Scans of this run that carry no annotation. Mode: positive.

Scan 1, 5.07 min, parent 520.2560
masses: [237.127,136.076,235.121,110.072,285.140,120.082,192.104,257.144,238.130,166.063,236.124,364.182,207.127,400.167,193.101,174.095,138.065,162.105,129.103,212.121,382.193,383.190,201.125,137.080,263.108,382.158,265.122,101.076]
heights: [999,681,655,399,291,278,262,227,217,188,141,137,133,130,117,113,111,100,100,94,93,83,79,79,79,79,76,64]

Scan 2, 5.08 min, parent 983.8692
masses: [237.136,350.222,203.142,129.103,136.075,157.138,138.057,446.232,166.062,155.084,315.132,682.375,201.089,244.096,286.140,682.911,596.344,452.272,201.123,116.074,356.145,451.276,244.135,195.116,314.174,214.123,627.766,481.298]
heights: [999,703,683,463,405,380,376,368,360,358,333,319,312,312,271,271,269,267,261,257,243,241,236,230,230,228,226,220]

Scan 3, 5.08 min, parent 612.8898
masses: [133.087,129.103,173.127,120.081,136.078,159.083,213.088,185.096,102.069,110.072,230.118,269.129,201.127,177.115,197.164,226.119,523.265,207.111,167.081,214.125,117.089,197.131,479.262,209.090,439.213,144.081,427.189,524.553]
heights: [999,679,394,375,357,355,314,306,282,262,241,234,232,228,227,223,223,212,199,195,189,188,186,182,182,180,180,178]

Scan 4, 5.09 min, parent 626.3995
masses: [623.052,133.089,624.055,102.069,129.105,177.117,541.029,559.038,124.085,201.129,120.083,542.032,226.168,111.076,540.025,456.002,479.003,394.983,283.194,197.135,169.102,127.093,284.130,155.106,213.095,329.207,457.006,146.097]
heights: [999,424,413,186,173,149,132,86,82,79,70,67,66,65,64,61,59,57,54,52,51,51,50,50,50,49,49,49]

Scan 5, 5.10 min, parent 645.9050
masses: [133.089,144.081,177.117,166.095,129.106,188.106,221.144,201.126,136.079,110.075,134.094,178.119,226.124,226.160,122.067,155.100,210.122,187.113,120.083,199.098,157.083,227.109,213.093,159.100,235.130,235.119,160.084,328.122]
heights: [999,921,862,635,504,370,314,288,244,192,176,173,162,160,159,156,145,135,132,129,125,125,121,121,115,114,109,108]

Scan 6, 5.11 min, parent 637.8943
masses: [133.090,177.116,144.079,129.106,166.094,221.146,155.103,186.129,187.112,226.162,188.107,175.098,120.085,136.078,393.218,201.127,546.290,261.167,131.073,213.091,167.087,157.100,203.110,229.121,146.098,130.108,230.121,210.115]
heights: [999,670,492,484,336,220,200,198,181,165,162,155,151,142,136,132,129,125,124,123,118,117,112,111,109,108,108,105]

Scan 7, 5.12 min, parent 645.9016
masses: [133.089,129.105,177.115,144.079,166.094,136.078,201.131,235.110,110.073,210.122,221.146,120.082,124.082,132.084,127.088,243.124,226.160,391.248,225.115,155.100,187.112,159.096,212.109,183.153,199.111,227.106,173.064,213.094]
heights: [999,797,708,646,627,521,358,344,333,304,302,269,269,250,249,231,206,200,199,189,183,182,178,174,173,173,170,167]

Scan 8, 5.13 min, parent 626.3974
masses: [623.049,624.052,133.088,129.105,136.079,541.026,120.084,167.089,479.003,478.010,415.987,166.090,177.115,559.036,622.050,201.133,185.094,540.023,216.104,159.098,213.096,217.086,167.121,622.095,111.076,156.083,286.147,186.125]
heights: [999,431,245,226,125,121,119,106,97,86,81,80,78,76,75,74,71,65,62,58,58,58,57,56,55,53,52,50]

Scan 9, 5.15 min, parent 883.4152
masses: [388.106,572.232,501.193,643.271,273.076,158.047,473.197,231.065,502.198,573.234,811.328,644.273,756.358,129.104,389.110,360.110,256.172,582.245,203.070,855.430,250.127,525.227,438.191,474.203,370.095,574.237,342.104,757.363]
heights: [999,778,755,700,355,317,295,291,275,230,228,223,175,173,172,149,149,147,146,136,132,127,104,100,99,99,98,92]

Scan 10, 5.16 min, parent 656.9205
masses: [133.088,144.078,177.115,129.104,221.142,120.084,124.083,102.069,201.128,166.092,175.100,110.071,111.073,213.091,185.093,226.158,130.068,155.101,104.055,258.117,199.125,173.137,229.120,223.161,178.117,215.108,265.170,219.126]
heights: [999,539,473,443,283,278,273,260,242,204,199,170,154,143,140,139,134,128,123,122,117,110,110,107,103,103,100,98]

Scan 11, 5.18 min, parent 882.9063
masses: [388.102,501.191,572.227,473.195,231.064,643.266,129.102,273.073,573.230,502.192,756.364,158.046,644.271,120.081,525.223,203.069,130.067,812.320,185.128,402.191,240.140,414.130,811.315,110.072,250.126,344.152,155.083,471.263]
heights: [999,756,738,486,430,411,385,353,344,305,300,294,256,217,205,202,200,194,184,184,182,181,176,174,172,170,168,165]

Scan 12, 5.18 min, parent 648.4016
masses: [129.104,201.125,120.082,227.109,177.117,110.072,133.087,185.167,136.077,226.157,173.127,472.238,209.094,171.114,182.083,200.140,183.114,235.114,102.071,598.303,471.231,187.109,213.163,243.142,144.075,159.078,166.066,229.122]
heights: [999,699,678,623,571,566,505,459,457,410,396,372,345,337,331,325,309,309,288,286,284,280,278,254,248,242,242,240]

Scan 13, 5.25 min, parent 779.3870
masses: [129.110,260.122,187.155,149.083,136.083,215.152,104.058,186.134,201.136,373.213,300.138,243.094,120.088,725.975,110.078,102.061,197.140,185.102,240.150,726.477,244.107,229.131,243.149,661.449,401.192,242.165,286.122,209.104]
heights: [999,828,416,311,311,256,243,236,222,192,188,185,185,179,165,161,160,151,149,137,131,125,123,114,112,111,110,105]

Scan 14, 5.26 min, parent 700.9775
masses: [129.110,260.123,187.155,136.084,215.152,240.149,120.087,110.078,186.135,373.213,149.083,604.426,104.059,668.949,201.136,175.130,214.167,304.132,286.120,243.094,209.104,300.137,251.166,133.094,169.143,401.191,242.164,203.079]
heights: [999,666,585,411,327,279,267,263,260,240,216,211,209,196,193,176,166,165,158,157,152,150,148,147,147,146,143,142]

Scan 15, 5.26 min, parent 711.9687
masses: [129.110,260.122,187.155,136.084,110.077,186.135,120.087,215.152,149.083,133.094,373.210,240.149,177.123,300.139,661.448,214.167,197.140,401.190,201.135,244.107,104.059,243.149,102.061,251.165,157.107,203.079,261.177,242.164]
heights: [999,661,587,575,326,326,309,303,269,254,242,234,233,208,195,194,182,177,176,173,171,154,154,151,150,148,142,140]

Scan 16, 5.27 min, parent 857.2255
masses: [260.122,129.110,187.155,373.213,149.083,215.152,243.093,186.134,790.534,790.032,725.980,401.193,201.135,300.138,726.475,136.085,344.204,854.065,244.108,242.165,520.293,243.149,102.062,240.149,200.150,661.945,383.181,183.123]
heights: [999,795,570,324,305,295,293,280,276,270,235,230,229,226,216,182,175,166,164,163,163,163,157,157,145,144,144,141]

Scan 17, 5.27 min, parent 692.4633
masses: [129.109,133.094,110.076,136.085,120.087,127.091,213.101,260.120,177.120,341.169,201.134,429.224,215.151,446.285,195.128,115.091,143.125,155.113,325.179,343.232,186.130,439.259,197.116,359.200,602.856,674.425,130.057,675.399]
heights: [999,560,414,383,330,271,245,245,243,228,215,215,214,208,206,203,200,198,197,197,195,194,190,187,186,186,181,177]

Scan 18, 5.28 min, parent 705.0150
masses: [129.109,260.121,187.154,136.083,215.151,149.082,186.134,104.059,120.087,110.077,300.136,373.210,668.946,102.060,203.078,240.148,669.446,197.140,304.132,604.421,251.164,201.135,175.128,209.104,244.105,401.189,200.150,639.468]
heights: [999,540,459,380,242,241,215,211,198,187,183,172,165,159,156,153,147,140,135,135,130,127,117,114,113,110,109,104]

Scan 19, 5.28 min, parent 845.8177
masses: [260.121,129.109,187.154,373.211,215.151,149.082,668.947,300.135,669.449,104.058,732.998,201.134,120.087,136.083,186.134,401.189,520.287,797.032,604.419,243.094,733.498,383.178,304.130,175.128,243.146,240.147,797.534,244.105]
heights: [999,693,444,341,305,260,211,203,197,191,190,174,170,165,157,153,149,147,142,140,140,129,129,127,119,118,115,112]

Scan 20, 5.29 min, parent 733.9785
masses: [133.092,177.121,144.083,129.108,166.098,221.149,188.112,120.088,136.083,124.085,110.077,155.105,213.099,201.132,261.177,186.133,157.097,232.142,104.057,102.060,254.154,226.130,209.104,141.074,215.150,265.179,240.114,178.128]
heights: [999,724,594,587,528,327,323,273,269,240,222,200,156,150,145,140,138,138,135,134,128,127,126,122,119,113,112,110]

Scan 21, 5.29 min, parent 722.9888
masses: [129.109,133.093,120.087,177.123,136.083,155.091,166.099,124.088,221.150,144.084,201.134,110.077,102.060,260.120,102.073,233.178,187.154,159.099,183.122,115.096,357.196,139.095,157.105,300.139,104.059,146.102,243.159,258.157]
heights: [999,715,398,395,326,205,198,191,184,177,174,162,148,141,141,141,133,131,123,110,106,105,103,101,100,98,97,97]

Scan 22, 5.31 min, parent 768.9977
masses: [129.106,120.085,136.080,260.115,159.096,358.165,110.074,240.106,201.130,187.150,186.130,215.146,104.056,240.143,300.129,373.201,233.172,149.079,102.058,101.074,249.132,261.168,312.130,155.086,130.109,209.099,130.069,195.092]
heights: [999,477,300,207,170,145,145,136,135,130,128,124,108,102,101,95,89,79,76,75,74,73,72,72,69,68,68,68]

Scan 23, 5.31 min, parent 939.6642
masses: [260.116,129.106,187.150,215.145,149.079,373.202,201.130,104.056,732.984,243.141,383.169,300.129,668.931,120.084,344.191,401.182,229.127,186.130,520.278,200.146,197.135,136.080,243.087,157.102,666.409,240.143,261.116,733.483]
heights: [999,715,451,414,379,372,342,312,277,251,235,228,217,212,209,184,170,161,159,158,154,152,151,144,143,141,139,138]

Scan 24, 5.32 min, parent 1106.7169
masses: [129.106,240.106,329.156,258.116,458.205,120.084,480.300,110.075,129.068,136.080,1063.604,159.097,257.204,130.110,358.169,608.398,240.144,241.111,101.073,312.129,212.109,201.094,200.109,481.303,460.204,736.491,186.129,709.405]
heights: [999,579,442,358,263,227,192,188,184,158,134,132,125,120,115,114,102,101,97,97,94,90,87,85,84,83,82,80]

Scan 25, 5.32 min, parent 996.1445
masses: [129.106,240.106,258.117,120.085,329.156,129.069,110.074,330.164,159.097,136.080,458.205,608.401,130.070,240.142,243.152,130.054,480.296,300.130,593.836,173.134,257.205,593.342,112.042,885.093,102.058,242.193,899.554,292.170]
heights: [999,358,294,264,263,202,196,171,163,134,133,133,110,95,95,93,91,91,88,88,88,86,84,82,81,80,79,78]

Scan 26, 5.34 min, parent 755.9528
masses: [133.085,177.112,144.076,129.101,166.089,136.075,188.103,159.093,120.082,110.071,210.116,201.122,226.154,231.097,221.139,212.103,226.119,195.075,178.117,124.080,254.145,173.088,211.144,369.146,156.075,185.094,167.082,187.140]
heights: [999,699,649,628,489,325,305,287,282,269,260,249,218,207,203,189,189,184,173,172,165,163,146,145,141,141,135,131]

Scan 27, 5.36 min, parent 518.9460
masses: [133.078,177.101,166.080,144.068,102.061,131.059,221.127,124.072,152.049,146.084,155.090,437.210,243.107,188.090,331.153,174.060,134.084,196.074,189.028,393.186,227.095,262.111,349.159,191.112,120.074,468.210,481.234,129.096]
heights: [999,694,469,384,247,232,180,154,154,138,121,121,118,116,104,103,102,99,82,80,79,78,77,76,72,71,70,68]

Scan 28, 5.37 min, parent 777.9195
masses: [133.078,129.094,177.101,144.068,136.067,166.078,188.091,104.046,221.126,260.090,159.082,215.129,120.075,187.133,201.110,244.077,110.064,149.064,129.058,232.118,304.094,233.152,401.146,214.143,219.109,229.103,373.166,242.132]
heights: [999,859,643,477,358,291,289,273,269,262,247,242,237,229,190,172,161,155,152,148,146,137,134,133,131,129,126,124]

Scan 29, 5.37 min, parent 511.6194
masses: [177.101,133.078,102.061,120.074,124.073,144.067,146.084,190.108,221.124,110.066,188.091,231.047,391.169,155.089,178.103,104.046,121.075,349.162,187.099,166.082,507.244,122.054,233.147,129.092,142.083,117.085,393.182,305.140]
heights: [999,845,799,486,454,285,207,177,172,167,157,151,144,141,134,133,130,129,125,123,114,109,109,106,103,102,102,101]

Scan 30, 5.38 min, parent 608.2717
masses: [110.064,156.067,129.094,201.110,120.075,457.142,596.237,467.198,328.106,173.117,267.096,213.073,201.076,147.103,209.089,243.120,159.082,249.084,173.081,253.077,362.162,152.051,366.158,189.077,226.144,157.072,468.191,271.090]
heights: [999,879,793,369,355,348,303,300,299,298,247,226,218,208,207,199,192,190,189,186,180,178,178,170,170,167,166,165]

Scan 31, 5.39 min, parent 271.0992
masses: [198.017,199.021,240.061,225.038,200.014,207.084,154.050,162.021,224.032,208.091,206.074,241.063,171.008,130.053,226.043,136.007,166.049,197.011,242.063,105.060,180.064]
heights: [999,164,127,86,45,42,42,33,32,31,27,22,19,15,14,13,13,12,12,11,11]

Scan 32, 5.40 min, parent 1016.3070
masses: [120.069,736.227,465.083,129.089,305.068,623.152,136.062,1016.312,281.087,110.061,143.106,104.043,207.089,419.081,737.230,292.051,408.067,226.098,172.098,593.761,883.282,333.078,129.052,141.087,318.153,174.036,336.104,185.072]
heights: [999,902,891,854,795,648,639,592,561,497,492,476,471,429,425,420,408,394,390,377,372,362,347,345,338,334,326,324]

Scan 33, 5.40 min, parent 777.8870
masses: [136.062,159.075,129.089,130.052,169.116,110.060,251.078,312.125,226.132,201.103,186.105,137.065,132.067,197.109,258.082,173.110,245.053,235.120,155.066,203.045,581.770,291.137,175.053,183.131,157.045,119.037,185.146,183.095]
heights: [999,498,424,283,206,184,157,156,141,130,128,115,110,88,88,87,84,83,82,81,78,77,76,76,72,70,69,67]

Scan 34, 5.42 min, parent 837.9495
masses: [136.069,159.083,129.095,169.124,110.065,130.058,186.114,312.139,201.113,251.090,226.143,173.119,291.151,197.118,137.072,235.132,258.095,132.073,581.798,157.052,119.042,400.094,183.103,366.111,185.155,200.092,203.055,215.126]
heights: [999,487,395,242,236,206,179,175,162,144,134,120,107,98,97,96,96,91,89,87,87,86,86,86,79,79,78,78]

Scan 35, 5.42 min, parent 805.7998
masses: [136.069,159.083,129.095,130.058,169.124,110.065,251.090,312.140,201.112,186.114,226.143,137.072,366.112,245.064,185.154,197.117,132.074,258.095,581.799,119.042,157.052,175.061,217.070,291.151,235.132,655.321,203.056,634.305]
heights: [999,470,371,209,197,184,168,163,155,143,130,108,101,100,98,92,89,85,84,84,79,77,77,76,76,76,75,75]

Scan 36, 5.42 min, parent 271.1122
masses: [198.027,199.031,240.071,225.049,162.027,207.094,224.041,200.027,154.058,226.052,206.086,167.076,197.017,241.076,223.034,149.028,193.080,155.064,171.016,136.013,208.099,148.013,105.067,201.026,242.065,163.031,237.092,164.044]
heights: [999,210,127,82,51,51,48,45,33,25,25,24,23,18,17,16,15,15,14,14,13,12,11,11,11,11,10,10]

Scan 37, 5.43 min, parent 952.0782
masses: [136.068,129.095,159.083,169.124,312.139,581.800,110.064,226.144,197.117,366.109,201.113,251.089,173.117,186.114,291.153,204.123,634.807,130.057,213.148,245.064,634.309,101.066,200.092,819.889,625.298,137.071,183.102,237.112]
heights: [999,467,410,286,255,225,218,211,210,166,158,157,156,155,148,134,132,126,124,119,116,112,108,106,104,101,98,97]

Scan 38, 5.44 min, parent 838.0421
masses: [136.077,159.093,129.104,169.135,110.072,130.066,251.105,312.159,235.147,201.125,173.130,226.157,186.126,137.080,185.167,581.835,291.170,157.062,245.080,132.082,119.050,197.131,279.101,127.087,258.111,366.136,339.243,183.150]
heights: [999,503,405,231,208,193,151,151,144,140,127,120,118,113,105,96,92,89,88,87,86,85,84,80,79,78,75,73]

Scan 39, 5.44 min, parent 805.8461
masses: [136.077,159.093,129.103,130.066,312.160,169.134,110.073,251.106,226.157,197.130,186.125,201.125,245.080,137.080,581.836,185.166,173.131,366.134,203.068,291.169,132.082,258.111,157.062,655.365,155.084,119.050,634.350,235.147]
heights: [999,434,360,206,192,185,178,138,135,117,117,97,88,84,83,82,78,76,76,76,74,73,70,69,68,68,68,67]

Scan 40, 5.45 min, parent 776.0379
masses: [136.077,159.093,129.103,130.066,110.072,169.134,186.126,312.159,251.105,226.157,201.125,132.081,197.131,137.080,581.833,235.146,291.168,245.080,119.050,258.114,366.133,157.062,217.084,181.100,155.083,185.167,129.067,203.069]
heights: [999,538,321,238,186,151,149,142,138,136,125,110,102,102,94,90,85,80,78,77,75,73,73,72,70,68,68,67]

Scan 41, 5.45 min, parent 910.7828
masses: [136.077,159.093,129.103,251.105,312.160,169.135,110.072,130.066,581.836,201.125,197.130,625.339,186.126,291.168,634.346,226.157,235.147,366.134,187.144,155.083,137.080,132.082,279.102,217.085,185.167,258.111,204.138,245.079]
heights: [999,472,393,201,191,186,167,155,146,126,120,115,114,113,112,109,98,98,95,92,91,91,90,88,87,87,87,86]

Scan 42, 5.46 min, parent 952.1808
masses: [136.077,129.103,159.093,169.135,312.158,173.130,581.834,201.125,186.126,213.160,130.067,366.134,251.105,226.157,291.171,634.346,197.130,204.137,582.339,425.243,245.081,625.348,110.071,237.126,634.849,155.084,175.074,185.167]
heights: [999,678,475,362,280,232,219,217,203,187,168,160,159,157,156,152,151,147,142,140,134,131,130,125,124,118,116,115]

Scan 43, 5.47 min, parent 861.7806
masses: [110.073,861.786,365.200,446.269,136.078,248.164,436.238,337.204,129.103,181.108,120.082,209.105,147.114,408.244,171.115,786.068,157.099,447.272,428.260,622.305,185.095,294.125,338.205,159.093,266.130,349.212,169.134,155.081]
heights: [999,764,753,701,647,623,612,587,555,510,475,372,323,228,226,216,207,207,204,204,185,180,178,172,165,165,164,157]

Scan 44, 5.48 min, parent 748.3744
masses: [136.077,159.094,129.104,110.073,130.066,169.136,201.127,186.127,245.082,226.159,183.151,312.161,185.168,132.082,251.106,119.051,137.081,120.082,213.163,213.089,155.085,198.130,157.063,581.837,397.255,197.132,102.056,241.088]
heights: [999,520,513,257,234,203,149,131,131,114,113,109,106,104,102,96,85,82,74,72,72,67,67,65,64,64,63,62]

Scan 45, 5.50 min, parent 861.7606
masses: [136.074,129.101,133.085,110.069,120.080,209.104,177.109,248.158,436.224,102.067,159.088,365.193,171.112,104.051,187.139,312.154,147.112,446.258,169.130,175.093,300.150,226.116,861.755,165.055,201.121,195.107,166.087,143.115]
heights: [999,757,726,566,529,386,385,384,358,323,315,299,292,283,277,268,267,258,255,254,245,243,237,236,234,232,225,218]

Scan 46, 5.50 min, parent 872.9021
masses: [136.074,129.100,159.090,312.151,110.070,130.064,251.100,169.131,245.074,197.126,201.122,362.168,366.127,226.152,868.984,186.121,461.237,101.069,215.102,869.495,120.079,137.077,291.160,581.821,344.156,213.083,119.047,187.141]
heights: [999,610,449,302,283,249,239,231,230,220,217,206,206,187,168,166,160,159,153,152,142,138,137,132,129,126,112,112]

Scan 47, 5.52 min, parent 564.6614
masses: [133.082,102.065,177.107,124.076,146.088,155.093,120.076,221.132,131.068,111.067,129.099,144.071,262.149,134.091,175.091,226.149,187.102,168.106,265.122,117.087,166.081,188.091,136.060,303.102,159.098,219.117,273.120,152.056]
heights: [999,555,442,395,261,175,113,100,97,94,89,83,79,78,75,72,72,67,64,63,62,58,56,55,54,54,54,52]

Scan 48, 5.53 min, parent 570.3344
masses: [133.082,177.106,146.089,102.063,144.073,120.076,166.084,155.095,129.097,221.131,136.068,393.207,124.078,181.101,134.088,450.274,435.215,199.093,487.750,171.073,158.098,212.093,131.063,272.074,287.137,188.099,240.125,186.080]
heights: [999,710,519,502,352,247,211,206,185,166,157,156,124,115,112,108,105,104,102,102,101,101,100,100,100,99,96,95]

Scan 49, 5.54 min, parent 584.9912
masses: [133.081,177.106,124.076,102.064,144.073,166.085,221.130,155.096,146.089,199.120,375.186,178.110,265.156,437.224,168.102,129.098,210.109,175.083,435.212,89.057,110.066,188.096,134.087,222.135,190.113,481.249,111.069,254.135]
heights: [999,687,527,359,331,239,227,207,182,180,155,149,147,140,119,115,115,114,111,98,97,97,96,95,89,89,88,88]

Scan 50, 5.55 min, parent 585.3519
masses: [133.084,177.109,102.066,144.076,124.078,146.091,129.101,221.134,155.097,166.087,437.233,569.304,190.116,120.078,435.213,111.068,393.211,481.255,331.193,525.281,178.113,110.068,232.126,117.087,135.099,168.101,349.180,222.142]
heights: [999,702,345,342,248,186,163,161,156,140,112,112,99,94,94,87,87,78,77,74,73,70,70,67,66,64,64,62]

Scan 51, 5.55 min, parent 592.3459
masses: [133.083,177.109,102.066,221.135,124.077,144.074,155.098,146.090,166.085,210.111,120.079,110.068,131.066,146.066,159.094,136.070,309.181,188.097,111.070,164.100,113.055,129.102,233.063,132.074,190.115,245.070,435.248,201.117]
heights: [999,601,339,298,230,225,197,145,135,106,102,98,94,93,91,77,74,72,72,69,68,68,67,64,64,64,64,62]

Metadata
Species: Homo sapiens
MS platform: maXis
Material: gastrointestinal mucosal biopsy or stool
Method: aqueous extract, maXis
Title: Human dataset
